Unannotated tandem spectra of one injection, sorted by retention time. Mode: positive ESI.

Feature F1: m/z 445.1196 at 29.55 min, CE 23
mz 72.984 intens 521, mz 83.072 intens 542, mz 228.968 intens 1000, mz 266.110 intens 669

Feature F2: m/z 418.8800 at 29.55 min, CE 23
mz 51.813 intens 871, mz 56.557 intens 840, mz 59.348 intens 822, mz 63.151 intens 765, mz 64.824 intens 782, mz 66.541 intens 859, mz 79.436 intens 1000, mz 156.434 intens 845, mz 218.366 intens 923, mz 219.588 intens 737, mz 317.199 intens 885, mz 367.466 intens 845

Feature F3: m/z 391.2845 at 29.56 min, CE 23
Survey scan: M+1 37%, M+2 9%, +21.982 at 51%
mz 65.984 intens 606, mz 84.058 intens 686, mz 197.787 intens 594, mz 228.968 intens 1000

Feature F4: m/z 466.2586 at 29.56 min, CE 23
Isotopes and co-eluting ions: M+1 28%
mz 88.978 intens 652, mz 102.009 intens 547, mz 202.066 intens 1000, mz 228.964 intens 734

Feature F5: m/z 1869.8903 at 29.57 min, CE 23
mz 189.140 intens 178, mz 202.078 intens 1000, mz 467.239 intens 192, mz 476.805 intens 196, mz 1036.950 intens 239

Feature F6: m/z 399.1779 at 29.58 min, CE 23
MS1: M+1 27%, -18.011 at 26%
mz 58.959 intens 21, mz 61.038 intens 20, mz 88.978 intens 22, mz 179.920 intens 20, mz 188.023 intens 19, mz 202.078 intens 134, mz 325.851 intens 21, mz 341.679 intens 22, mz 349.672 intens 24, mz 399.178 intens 1000

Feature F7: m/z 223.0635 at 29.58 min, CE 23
mz 121.838 intens 159, mz 187.945 intens 183, mz 202.078 intens 1000, mz 219.935 intens 189, mz 223.064 intens 618

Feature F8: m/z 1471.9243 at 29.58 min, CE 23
mz 189.245 intens 271, mz 202.078 intens 1000, mz 378.413 intens 246, mz 451.946 intens 241, mz 528.072 intens 321, mz 568.758 intens 263, mz 1200.594 intens 270, mz 1426.250 intens 299

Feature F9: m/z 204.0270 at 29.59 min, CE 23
mz 49.984 intens 110, mz 67.929 intens 121, mz 83.866 intens 130, mz 101.084 intens 128, mz 202.077 intens 654, mz 204.027 intens 1000

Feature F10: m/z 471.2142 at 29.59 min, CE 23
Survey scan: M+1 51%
mz 64.035 intens 146, mz 202.078 intens 892, mz 228.962 intens 1000, mz 268.090 intens 150, mz 282.759 intens 151, mz 471.215 intens 978

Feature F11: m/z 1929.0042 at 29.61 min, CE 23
mz 182.653 intens 154, mz 189.188 intens 154, mz 202.078 intens 1000, mz 203.081 intens 195, mz 228.965 intens 301, mz 240.513 intens 176, mz 503.094 intens 165, mz 563.736 intens 144, mz 785.407 intens 153, mz 1247.103 intens 171, mz 1480.779 intens 166, mz 1583.279 intens 166, mz 1590.185 intens 168, mz 1771.417 intens 174

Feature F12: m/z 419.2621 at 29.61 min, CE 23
mz 202.077 intens 1000, mz 203.083 intens 192, mz 261.312 intens 144, mz 311.808 intens 193, mz 379.121 intens 185, mz 382.951 intens 152, mz 387.111 intens 140

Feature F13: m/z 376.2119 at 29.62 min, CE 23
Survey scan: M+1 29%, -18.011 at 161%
mz 84.048 intens 267, mz 88.978 intens 319, mz 174.906 intens 257, mz 228.968 intens 1000, mz 275.869 intens 264

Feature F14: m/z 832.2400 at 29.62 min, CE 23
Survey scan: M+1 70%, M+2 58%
mz 120.847 intens 81, mz 128.826 intens 80, mz 162.849 intens 85, mz 221.084 intens 178, mz 239.095 intens 118, mz 281.052 intens 131, mz 299.062 intens 224, mz 344.205 intens 92, mz 355.069 intens 1000, mz 415.037 intens 118, mz 429.090 intens 91, mz 512.698 intens 88, mz 549.860 intens 78

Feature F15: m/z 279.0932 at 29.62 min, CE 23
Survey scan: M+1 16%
mz 50.403 intens 42, mz 58.891 intens 40, mz 60.306 intens 41, mz 68.230 intens 43, mz 68.715 intens 40, mz 228.973 intens 81, mz 279.093 intens 1000

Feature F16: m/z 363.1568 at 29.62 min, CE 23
mz 59.973 intens 188, mz 103.914 intens 142, mz 140.836 intens 177, mz 228.965 intens 180, mz 318.294 intens 155, mz 363.157 intens 1000

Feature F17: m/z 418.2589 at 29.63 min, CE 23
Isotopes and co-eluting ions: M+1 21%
mz 51.075 intens 438, mz 111.002 intens 440, mz 199.083 intens 429, mz 204.256 intens 411, mz 228.967 intens 1000, mz 239.880 intens 493, mz 281.340 intens 439

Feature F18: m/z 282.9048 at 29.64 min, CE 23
mz 53.552 intens 757, mz 61.372 intens 789, mz 68.062 intens 1000, mz 70.544 intens 735, mz 78.834 intens 765, mz 95.568 intens 874, mz 156.638 intens 989, mz 159.582 intens 824, mz 173.436 intens 785, mz 181.539 intens 877, mz 199.192 intens 871

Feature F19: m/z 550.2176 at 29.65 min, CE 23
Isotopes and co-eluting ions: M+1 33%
mz 71.975 intens 478, mz 78.971 intens 542, mz 228.958 intens 1000, mz 356.378 intens 603

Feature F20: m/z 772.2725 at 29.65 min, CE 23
mz 80.948 intens 1000, mz 221.084 intens 599, mz 228.965 intens 723, mz 237.813 intens 652, mz 295.104 intens 637, mz 755.255 intens 773

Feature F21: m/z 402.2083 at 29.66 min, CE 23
mz 51.943 intens 1000, mz 83.973 intens 752, mz 110.947 intens 802, mz 127.871 intens 771, mz 263.732 intens 783, mz 277.691 intens 896

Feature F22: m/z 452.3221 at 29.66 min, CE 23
mz 50.164 intens 938, mz 51.799 intens 731, mz 67.653 intens 747, mz 69.718 intens 877, mz 88.978 intens 1000, mz 115.805 intens 701, mz 118.814 intens 687, mz 123.311 intens 705, mz 228.971 intens 883, mz 319.350 intens 848

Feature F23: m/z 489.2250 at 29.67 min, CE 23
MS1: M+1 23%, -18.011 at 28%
mz 147.904 intens 53, mz 228.960 intens 66, mz 232.139 intens 56, mz 279.715 intens 59, mz 373.353 intens 63, mz 489.226 intens 1000

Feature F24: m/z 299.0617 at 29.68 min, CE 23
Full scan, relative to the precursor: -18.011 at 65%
mz 69.164 intens 866, mz 72.576 intens 672, mz 75.319 intens 683, mz 75.370 intens 735, mz 86.297 intens 841, mz 94.712 intens 764, mz 197.520 intens 804, mz 225.127 intens 1000, mz 228.970 intens 857, mz 249.471 intens 760

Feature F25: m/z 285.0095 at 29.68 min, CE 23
mz 84.941 intens 536, mz 107.920 intens 496, mz 175.138 intens 523, mz 202.089 intens 1000, mz 205.174 intens 625, mz 247.738 intens 527

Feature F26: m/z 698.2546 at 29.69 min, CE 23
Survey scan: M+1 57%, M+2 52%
mz 105.913 intens 698, mz 155.083 intens 655, mz 221.084 intens 846, mz 228.969 intens 1000, mz 239.095 intens 860, mz 295.102 intens 861, mz 670.438 intens 692

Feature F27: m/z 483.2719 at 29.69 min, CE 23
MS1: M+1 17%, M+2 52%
mz 77.524 intens 421, mz 129.480 intens 479, mz 158.399 intens 444, mz 228.965 intens 1000, mz 288.182 intens 473, mz 364.234 intens 480

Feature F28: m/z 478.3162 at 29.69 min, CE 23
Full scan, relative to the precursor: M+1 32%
mz 139.884 intens 430, mz 216.844 intens 438, mz 228.967 intens 1000, mz 306.364 intens 455, mz 310.678 intens 455, mz 444.129 intens 464

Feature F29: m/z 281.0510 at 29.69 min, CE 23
mz 59.371 intens 423, mz 61.846 intens 461, mz 63.490 intens 463, mz 73.668 intens 394, mz 80.768 intens 461, mz 118.796 intens 486, mz 122.069 intens 526, mz 122.151 intens 428, mz 127.174 intens 463, mz 130.456 intens 419, mz 181.677 intens 430, mz 281.052 intens 1000

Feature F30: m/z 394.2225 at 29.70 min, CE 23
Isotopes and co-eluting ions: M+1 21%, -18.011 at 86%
mz 59.632 intens 872, mz 82.553 intens 1000, mz 92.750 intens 892, mz 199.183 intens 890

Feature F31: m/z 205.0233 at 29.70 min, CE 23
mz 60.960 intens 81, mz 84.971 intens 67, mz 88.978 intens 94, mz 205.023 intens 1000

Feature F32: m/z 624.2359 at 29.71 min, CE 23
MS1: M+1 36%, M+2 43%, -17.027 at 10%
mz 67.024 intens 1000, mz 67.075 intens 864, mz 75.061 intens 943, mz 104.981 intens 917, mz 131.100 intens 835, mz 228.970 intens 926, mz 422.483 intens 851, mz 465.376 intens 996, mz 546.508 intens 999

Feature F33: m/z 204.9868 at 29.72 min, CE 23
mz 62.017 intens 97, mz 75.923 intens 95, mz 202.066 intens 192, mz 204.987 intens 1000

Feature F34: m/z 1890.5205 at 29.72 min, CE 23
mz 202.089 intens 1000, mz 212.061 intens 523, mz 625.460 intens 546, mz 880.398 intens 544, mz 1045.501 intens 665, mz 1165.244 intens 614

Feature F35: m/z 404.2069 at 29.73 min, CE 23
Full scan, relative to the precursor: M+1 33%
mz 73.004 intens 891, mz 87.953 intens 910, mz 138.172 intens 798, mz 146.924 intens 1000, mz 205.838 intens 900, mz 210.896 intens 762, mz 230.864 intens 867, mz 259.716 intens 836, mz 355.888 intens 808, mz 382.180 intens 865, mz 387.389 intens 849

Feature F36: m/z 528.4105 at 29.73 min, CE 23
mz 102.129 intens 597, mz 135.088 intens 647, mz 202.066 intens 1000, mz 228.963 intens 792, mz 340.317 intens 549, mz 523.900 intens 813

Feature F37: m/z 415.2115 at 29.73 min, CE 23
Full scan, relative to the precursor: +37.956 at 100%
mz 116.031 intens 735, mz 200.944 intens 776, mz 228.961 intens 1000, mz 308.171 intens 746, mz 364.658 intens 778

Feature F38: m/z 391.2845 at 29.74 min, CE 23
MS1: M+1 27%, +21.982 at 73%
mz 66.895 intens 845, mz 132.175 intens 1000, mz 147.072 intens 922, mz 218.211 intens 927, mz 222.011 intens 960, mz 330.976 intens 961, mz 378.289 intens 940

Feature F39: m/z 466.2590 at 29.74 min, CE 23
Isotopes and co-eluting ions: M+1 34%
mz 183.930 intens 759, mz 205.106 intens 685, mz 228.961 intens 1000, mz 292.772 intens 736

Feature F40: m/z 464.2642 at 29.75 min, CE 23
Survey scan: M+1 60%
mz 62.086 intens 810, mz 161.922 intens 1000, mz 247.959 intens 838, mz 317.922 intens 815, mz 324.832 intens 988, mz 343.108 intens 863, mz 413.084 intens 939

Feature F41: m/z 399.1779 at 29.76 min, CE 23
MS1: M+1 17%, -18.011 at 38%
mz 63.939 intens 20, mz 64.050 intens 23, mz 84.014 intens 21, mz 87.067 intens 21, mz 127.932 intens 19, mz 228.963 intens 45, mz 236.065 intens 21, mz 323.722 intens 20, mz 399.178 intens 1000

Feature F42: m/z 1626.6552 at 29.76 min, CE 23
mz 217.462 intens 1000, mz 452.456 intens 921, mz 523.435 intens 811, mz 725.634 intens 993

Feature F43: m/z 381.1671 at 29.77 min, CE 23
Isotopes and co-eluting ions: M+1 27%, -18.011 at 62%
mz 57.049 intens 56, mz 228.964 intens 85, mz 230.229 intens 62, mz 230.880 intens 55, mz 381.167 intens 1000

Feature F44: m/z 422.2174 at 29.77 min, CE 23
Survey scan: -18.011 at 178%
mz 53.077 intens 151, mz 168.061 intens 140, mz 228.966 intens 1000, mz 299.264 intens 160

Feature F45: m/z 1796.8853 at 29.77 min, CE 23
mz 166.694 intens 698, mz 182.938 intens 752, mz 198.469 intens 742, mz 205.460 intens 673, mz 320.562 intens 743, mz 375.517 intens 691, mz 460.564 intens 817, mz 545.362 intens 760, mz 555.411 intens 1000, mz 693.639 intens 833, mz 770.310 intens 765, mz 1095.934 intens 807, mz 1699.723 intens 749, mz 1718.347 intens 719

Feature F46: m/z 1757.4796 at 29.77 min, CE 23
mz 153.863 intens 899, mz 155.607 intens 871, mz 167.907 intens 783, mz 167.978 intens 817, mz 207.524 intens 769, mz 242.861 intens 736, mz 245.374 intens 844, mz 354.530 intens 807, mz 465.705 intens 901, mz 469.842 intens 887, mz 480.341 intens 1000, mz 674.873 intens 855, mz 1139.944 intens 864, mz 1304.956 intens 830, mz 1524.486 intens 879

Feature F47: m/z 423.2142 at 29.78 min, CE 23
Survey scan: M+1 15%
mz 129.155 intens 49, mz 146.987 intens 53, mz 228.111 intens 60, mz 243.069 intens 62, mz 395.257 intens 48, mz 423.214 intens 1000

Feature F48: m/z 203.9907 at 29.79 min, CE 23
mz 48.044 intens 154, mz 57.011 intens 155, mz 88.978 intens 181, mz 203.991 intens 1000

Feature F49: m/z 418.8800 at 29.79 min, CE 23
mz 99.048 intens 836, mz 124.069 intens 803, mz 132.854 intens 860, mz 144.014 intens 948, mz 315.338 intens 1000

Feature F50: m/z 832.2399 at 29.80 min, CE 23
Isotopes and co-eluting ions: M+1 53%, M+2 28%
mz 94.997 intens 68, mz 198.090 intens 70, mz 221.085 intens 191, mz 228.964 intens 133, mz 239.096 intens 96, mz 245.879 intens 82, mz 281.050 intens 113, mz 299.062 intens 295, mz 355.070 intens 1000, mz 355.091 intens 85, mz 359.030 intens 85, mz 372.934 intens 82, mz 415.035 intens 131, mz 429.090 intens 120, mz 503.107 intens 101, mz 516.573 intens 83, mz 588.706 intens 87, mz 684.924 intens 79

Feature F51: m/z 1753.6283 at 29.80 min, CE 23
mz 158.933 intens 518, mz 165.788 intens 617, mz 176.618 intens 504, mz 202.066 intens 835, mz 215.563 intens 567, mz 228.963 intens 1000, mz 418.733 intens 592, mz 554.427 intens 566, mz 569.866 intens 596, mz 652.667 intens 483, mz 657.751 intens 516, mz 969.062 intens 711, mz 1007.692 intens 664

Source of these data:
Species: Homo sapiens
Mass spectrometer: Thermo Orbitrap Exploris 240
Study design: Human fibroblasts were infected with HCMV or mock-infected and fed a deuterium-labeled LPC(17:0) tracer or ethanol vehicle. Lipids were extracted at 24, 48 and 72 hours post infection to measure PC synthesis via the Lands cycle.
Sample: strain: HFF-hTERT fibroblasts; material: cultured fibroblast cells; treatment: mock infection; time: 24 hours post infection; sample source: Primary human fibroblast cells (HFF)
Project: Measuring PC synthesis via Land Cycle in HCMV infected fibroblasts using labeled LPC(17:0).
